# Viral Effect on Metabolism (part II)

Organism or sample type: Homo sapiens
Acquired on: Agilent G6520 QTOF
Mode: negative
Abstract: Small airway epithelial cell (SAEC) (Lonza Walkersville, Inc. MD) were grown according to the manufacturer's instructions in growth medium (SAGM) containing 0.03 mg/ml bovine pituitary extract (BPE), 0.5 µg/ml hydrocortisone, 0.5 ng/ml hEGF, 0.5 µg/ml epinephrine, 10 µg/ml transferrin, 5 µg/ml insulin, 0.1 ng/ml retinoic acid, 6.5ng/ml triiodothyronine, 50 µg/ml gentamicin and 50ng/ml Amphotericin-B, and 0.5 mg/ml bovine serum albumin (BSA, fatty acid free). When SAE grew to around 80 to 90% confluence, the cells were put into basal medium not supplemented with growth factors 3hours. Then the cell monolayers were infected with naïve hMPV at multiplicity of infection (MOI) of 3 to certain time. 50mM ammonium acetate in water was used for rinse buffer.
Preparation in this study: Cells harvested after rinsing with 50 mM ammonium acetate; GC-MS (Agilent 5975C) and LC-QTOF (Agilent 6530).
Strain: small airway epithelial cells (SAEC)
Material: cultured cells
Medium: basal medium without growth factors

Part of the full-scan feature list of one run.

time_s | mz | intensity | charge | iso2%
407 | 183.008 | 1.4e3 | - | -
407 | 303.052 | 1.3e3 | - | -
407 | 235.001 | 1.1e3 | - | -
410 | 276.050 | 1.4e3 | - | -
412 | 271.022 | 1.5e3 | - | -
412 | 156.954 | 1.2e3 | - | -
412 | 334.141 | 1.1e3 | - | -
413 | 289.065 | 2.4e3 | - | -
415 | 347.013 | 1.4e3 | - | -
415 | 250.037 | 1.1e3 | - | -
416 | 307.019 | 1.6e3 | - | -
417 | 414.252 | 1.3e3 | - | -
418 | 257.046 | 2.1e3 | - | -
418 | 307.013 | 1.7e3 | - | -
418 | 232.921 | 1.3e3 | - | -
419 | 136.937 | 2.4e3 | - | -
419 | 263.041 | 2.2e3 | - | -
419 | 275.105 | 1.9e3 | - | -
419 | 372.113 | 1.3e3 | - | -
420 | 263.103 | 1.2e3 | - | -
421 | 173.958 | 1.7e3 | - | -
421 | 234.048 | 1.6e3 | - | -
422 | 194.939 | 2.3e3 | - | -
422 | 969.002 | 1.3e3 | - | -
423 | 265.147 | 2.8e3 | - | -
423 | 117.057 | 1.8e3 | - | -
423 | 248.051 | 1.8e3 | - | -
423 | 223.020 | 1.1e3 | - | -
423 | 196.994 | 1.0e3 | - | -
424 | 351.093 | 1.9e3 | - | -
425 | 430.974 | 1.7e3 | - | -
425 | 416.266 | 1.3e3 | - | -
425 | 447.269 | 1.3e3 | - | -
425 | 235.001 | 1.0e3 | - | -
426 | 269.045 | 1.5e3 | - | -
426 | 392.135 | 1.0e3 | - | -
427 | 352.038 | 1.1e3 | - | -
428 | 265.030 | 1.6e3 | - | -
428 | 448.262 | 1.1e3 | - | -
429 | 480.969 | 1.5e3 | - | -
429 | 232.924 | 1.2e3 | - | -
429 | 286.047 | 1.2e3 | - | -
429 | 158.081 | 1.1e3 | - | -
429 | 275.053 | 1.0e3 | - | -
430 | 262.074 | 1.6e3 | - | -
430 | 192.068 | 1.4e3 | - | -
430 | 114.926 | 1.2e3 | - | -
430 | 244.985 | 1.2e3 | - | -
431 | 275.105 | 2.2e3 | - | -
431 | 341.024 | 1.1e3 | - | -
432 | 432.262 | 1.3e3 | - | -
432 | 194.985 | 1.2e3 | - | -
433 | 293.177 | 1.3e3 | - | -
433 | 448.256 | 1.1e3 | - | -
433 | 174.955 | 1.1e3 | - | -
433 | 237.092 | 1.0e3 | - | -
434 | 291.102 | 1.6e3 | - | -
434 | 158.084 | 1.3e3 | - | -
434 | 361.192 | 1.0e3 | - | -
436 | 116.962 | 3.1e3 | - | -
436 | 248.049 | 2.1e3 | - | -
436 | 265.027 | 1.6e3 | - | -
436 | 581.367 | 1.5e3 | - | -
436 | 706.993 | 1.3e3 | - | -
436 | 316.064 | 1.2e3 | - | -
436 | 116.998 | 1.0e3 | - | -
437 | 194.056 | 2.0e3 | - | -
437 | 344.982 | 1.6e3 | - | -
437 | 271.021 | 1.5e3 | - | -
438 | 287.100 | 1.6e3 | - | -
438 | 372.109 | 1.3e3 | - | -
438 | 407.278 | 1.1e3 | - | -
439 | 325.023 | 2.6e3 | - | -
439 | 165.023 | 1.1e3 | - | -
440 | 433.292 | 1.9e3 | - | -
440 | 352.855 | 1.5e3 | - | -
440 | 132.998 | 1.3e3 | - | -
440 | 388.133 | 1.2e3 | - | -
441 | 144.994 | 1.3e3 | - | -
441 | 397.135 | 1.2e3 | - | -
442 | 447.271 | 1.1e3 | - | -
442 | 318.147 | 1.1e3 | - | -
443 | 269.246 | 1.3e3 | - | -
444 | 388.814 | 1.1e3 | - | -
444 | 250.037 | 1.1e3 | - | -
445 | 330.979 | 2.7e3 | - | -
445 | 74.025 | 2.0e3 | - | -
445 | 199.170 | 1.9e3 | - | -
445 | 365.109 | 1.6e3 | - | -
445 | 287.097 | 1.6e3 | - | -
447 | 190.054 | 1.3e3 | - | -
448 | 263.039 | 2.5e3 | - | -
449 | 330.121 | 2.0e3 | - | -
449 | 291.100 | 1.4e3 | - | -
449 | 140.032 | 1.2e3 | - | -
450 | 444.972 | 1.9e3 | - | -
450 | 276.049 | 1.3e3 | - | -
451 | 134.047 | 1.3e3 | - | -
452 | 273.009 | 1.3e3 | - | -
452 | 386.818 | 1.1e3 | - | -
